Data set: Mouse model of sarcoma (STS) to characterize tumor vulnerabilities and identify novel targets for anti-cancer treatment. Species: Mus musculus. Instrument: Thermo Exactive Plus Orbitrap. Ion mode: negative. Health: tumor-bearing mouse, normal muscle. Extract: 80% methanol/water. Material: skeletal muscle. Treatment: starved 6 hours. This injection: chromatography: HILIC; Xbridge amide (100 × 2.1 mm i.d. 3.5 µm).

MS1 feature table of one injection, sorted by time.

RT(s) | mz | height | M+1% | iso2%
583 | 259.023 | 6.7e4 | - | -
583 | 346.056 | 5.9e4 | - | -
583 | 116.960 | 5.3e4 | - | -
583 | 174.947 | 5.1e4 | - | -
583 | 158.970 | 3.9e4 | - | -
583 | 356.104 | 3.2e4 | - | -
583 | 184.986 | 3.1e4 | - | -
583 | 306.077 | 1.8e4 | - | -
583 | 448.790 | 1.3e4 | - | -
583 | 276.854 | 1.3e4 | - | -
583 | 442.018 | 1.2e4 | - | -
583 | 463.979 | 1.1e4 | - | -
583 | 647.171 | 9.3e3 | - | -
583 | 232.903 | 8.6e3 | - | -
583 | 506.992 | 7.9e3 | - | -
585 | 192.958 | 5.9e4 | - | -
585 | 150.947 | 3.5e4 | - | -
585 | 194.937 | 1.6e4 | - | -
585 | 241.060 | 1.5e4 | - | -
585 | 168.043 | 1.3e4 | - | -
585 | 382.819 | 1.2e4 | - | -
585 | 272.970 | 9.6e3 | - | -
585 | 154.916 | 8.4e3 | - | -
586 | 342.826 | 1.4e4 | - | -
586 | 280.900 | 8.0e3 | - | -
589 | 113.025 | 3.9e4 | - | -
589 | 296.083 | 2.5e4 | - | -
589 | 126.003 | 1.7e4 | - | -
589 | 254.959 | 1.5e4 | - | -
589 | 148.044 | 8.9e3 | - | -
589 | 397.131 | 7.7e3 | - | -
591 | 505.989 | 6.0e4 | - | -
591 | 256.864 | 9.6e3 | - | -
591 | 787.244 | 8.9e3 | - | -
591 | 172.917 | 8.5e3 | - | -
591 | 118.051 | 8.3e3 | - | -
591 | 354.984 | 8.2e3 | - | -
592 | 130.062 | 2.2e4 | - | -
592 | 348.044 | 1.3e4 | - | -
592 | 587.980 | 1.1e4 | - | -
594 | 176.936 | 1.9e4 | - | -
596 | 141.012 | 2.3e4 | - | -
596 | 214.928 | 1.3e4 | - | -
597 | 238.889 | 1.1e4 | - | -
599 | 339.993 | 2.2e4 | - | -
599 | 210.959 | 1.5e4 | - | -
599 | 535.647 | 8.8e3 | 51 | -
603 | 242.151 | 1.4e4 | - | -
605 | 211.084 | 2.0e4 | - | -
605 | 106.041 | 7.8e3 | - | -
615 | 359.160 | 1.1e5 | 12 | -
615 | 285.123 | 3.0e4 | - | -
615 | 214.049 | 2.5e4 | - | -
615 | 361.139 | 2.4e4 | - | -
615 | 196.038 | 1.5e4 | - | -
615 | 219.135 | 1.0e4 | - | -
615 | 299.138 | 8.1e3 | - | -
621 | 400.869 | 8.8e3 | - | -
621 | 410.825 | 8.4e3 | - | -
621 | 328.880 | 7.8e3 | - | -
622 | 252.970 | 2.3e4 | - | -
624 | 264.909 | 9.1e3 | - | -
624 | 344.854 | 8.1e3 | - | -
624 | 262.908 | 7.7e3 | - | -
625 | 230.151 | 2.7e5 | 11 | -
625 | 304.188 | 2.4e5 | 13 | -
625 | 201.136 | 7.1e4 | 9 | -
625 | 244.167 | 4.6e4 | 13 | -
625 | 201.088 | 2.1e4 | - | -
625 | 306.167 | 1.9e4 | - | -
625 | 290.173 | 1.2e4 | - | -
625 | 214.120 | 9.8e3 | - | -
625 | 326.170 | 8.3e3 | - | -
625 | 342.144 | 8.1e3 | - | -
627 | 296.162 | 2.0e4 | - | -
627 | 341.220 | 9.9e3 | - | -
627 | 168.949 | 9.7e3 | - | -
627 | 355.236 | 8.5e3 | - | -
628 | 216.136 | 3.6e5 | 10 | -
628 | 415.257 | 8.7e4 | 20 | -
628 | 417.236 | 9.8e3 | - | -
631 | 202.120 | 9.0e4 | 8 | -
633 | 189.125 | 1.3e5 | 9 | -
633 | 141.012 | 1.7e4 | - | -
634 | 159.114 | 1.4e5 | 7 | -
635 | 227.101 | 2.6e5 | 9 | -
635 | 229.081 | 5.4e4 | 7 | -
635 | 143.083 | 5.0e4 | - | -
635 | 243.075 | 4.5e4 | - | -
635 | 265.057 | 3.6e4 | - | -
635 | 114.936 | 3.2e4 | - | -
635 | 199.070 | 3.2e4 | - | -
635 | 181.060 | 2.6e4 | - | -
635 | 329.160 | 2.2e4 | - | -
635 | 267.094 | 2.1e4 | - | -
635 | 219.066 | 2.0e4 | - | -
635 | 291.055 | 1.7e4 | - | -
635 | 299.171 | 1.6e4 | - | -
635 | 251.063 | 1.6e4 | - | -
635 | 245.055 | 1.5e4 | - | -
635 | 307.029 | 1.4e4 | - | -
635 | 141.067 | 1.4e4 | - | -
635 | 201.065 | 1.3e4 | - | -
635 | 357.027 | 1.3e4 | - | -
635 | 373.001 | 1.1e4 | - | -
635 | 267.037 | 1.1e4 | - | -
635 | 245.099 | 1.1e4 | - | -
635 | 263.068 | 1.1e4 | - | -
635 | 175.061 | 1.0e4 | - | -
635 | 281.031 | 9.2e3 | - | -
635 | 347.060 | 8.7e3 | - | -
635 | 285.039 | 8.5e3 | - | -
637 | 313.186 | 1.9e5 | 12 | -
637 | 185.091 | 1.1e5 | 6 | -
637 | 244.142 | 3.9e4 | - | -
637 | 213.086 | 2.8e4 | - | -
637 | 303.088 | 2.6e4 | - | -
637 | 203.057 | 2.4e4 | - | -
637 | 261.077 | 2.4e4 | - | -
637 | 287.110 | 1.9e4 | - | -
637 | 135.030 | 1.3e4 | - | -
637 | 178.945 | 9.0e3 | - | -
638 | 247.167 | 4.7e4 | 12 | -
638 | 128.072 | 1.7e4 | - | -
638 | 501.304 | 7.7e3 | - | -
640 | 145.093 | 7.1e4 | - | -
640 | 115.004 | 4.7e4 | - | -
640 | 161.093 | 4.7e4 | - | -
640 | 258.171 | 4.0e4 | 15 | -
640 | 145.078 | 1.4e4 | - | -
640 | 141.012 | 1.4e4 | - | -
640 | 145.041 | 1.1e4 | - | -
641 | 133.014 | 3.4e5 | 5 | -
641 | 166.984 | 2.5e5 | - | -
641 | 230.076 | 9.4e4 | 7 | -
641 | 191.020 | 4.4e4 | - | -
641 | 319.064 | 4.3e4 | 11 | -
641 | 173.129 | 3.7e4 | - | -
641 | 167.983 | 2.7e4 | - | -
641 | 242.126 | 2.5e4 | - | -
641 | 327.182 | 1.7e4 | - | -
641 | 309.171 | 1.4e4 | - | -
641 | 313.090 | 1.4e4 | - | -
641 | 146.046 | 1.4e4 | - | -
641 | 147.066 | 1.3e4 | - | -
641 | 307.151 | 1.0e4 | - | -
641 | 179.056 | 9.8e3 | - | -
641 | 325.162 | 8.8e3 | - | -
641 | 208.985 | 8.5e3 | - | -
642 | 323.147 | 3.7e5 | 12 | 2
642 | 255.108 | 8.7e4 | - | -
642 | 341.193 | 7.4e4 | 12 | -
642 | 345.215 | 5.8e4 | 16 | 10
642 | 174.102 | 4.2e4 | - | -
642 | 211.061 | 2.4e4 | - | -
642 | 168.981 | 1.7e4 | - | -
642 | 147.030 | 1.4e4 | - | -
642 | 345.129 | 1.4e4 | - | -
642 | 184.995 | 1.1e4 | - | -
642 | 232.925 | 9.6e3 | - | -
642 | 132.080 | 8.7e3 | - | -
642 | 363.175 | 8.6e3 | - | -
642 | 405.150 | 8.1e3 | - | -
644 | 195.086 | 1.1e5 | 8 | 5
644 | 156.078 | 1.0e5 | 7 | -
644 | 187.120 | 4.0e4 | - | -
644 | 195.051 | 3.2e4 | - | -
644 | 369.199 | 2.4e4 | - | -
644 | 145.062 | 2.3e4 | - | -
644 | 485.199 | 2.0e4 | 24 | -
644 | 277.090 | 1.2e4 | - | -
644 | 119.035 | 1.1e4 | - | -
644 | 229.062 | 1.0e4 | - | -
644 | 125.036 | 1.0e4 | - | -
644 | 241.092 | 9.7e3 | - | -
645 | 178.060 | 6.3e4 | 8 | -
645 | 196.994 | 3.4e4 | - | -
645 | 258.082 | 2.8e4 | - | -
645 | 293.064 | 2.2e4 | - | -
645 | 293.176 | 2.0e4 | - | -
645 | 235.079 | 1.7e4 | - | -
645 | 301.051 | 1.6e4 | - | -
645 | 271.082 | 1.6e4 | - | -
645 | 148.973 | 1.2e4 | - | -
645 | 271.073 | 1.2e4 | - | -
645 | 331.093 | 1.1e4 | - | -
645 | 240.001 | 1.0e4 | - | -
645 | 131.077 | 9.3e3 | - | -
645 | 194.034 | 7.7e3 | - | -
647 | 114.936 | 4.3e4 | - | -
647 | 173.096 | 2.3e4 | - | -
647 | 111.009 | 1.1e4 | - | -
647 | 173.094 | 1.1e4 | - | -
647 | 231.063 | 8.9e3 | - | -
648 | 174.954 | 1.5e4 | - | -
648 | 270.003 | 1.3e4 | - | -
648 | 187.062 | 9.9e3 | - | -
650 | 239.040 | 8.7e3 | - | -
651 | 317.025 | 8.6e3 | - | -
652 | 114.936 | 3.9e4 | - | -
652 | 173.097 | 1.6e4 | - | -
652 | 173.098 | 1.5e4 | - | -
654 | 201.022 | 1.4e4 | - | -
660 | 240.948 | 8.3e3 | - | -
681 | 201.016 | 1.1e4 | - | -
710 | 116.929 | 1.1e5 | - | -
716 | 141.012 | 9.6e3 | - | -
719 | 201.016 | 1.4e4 | - | -
734 | 325.185 | 1.0e4 | - | -
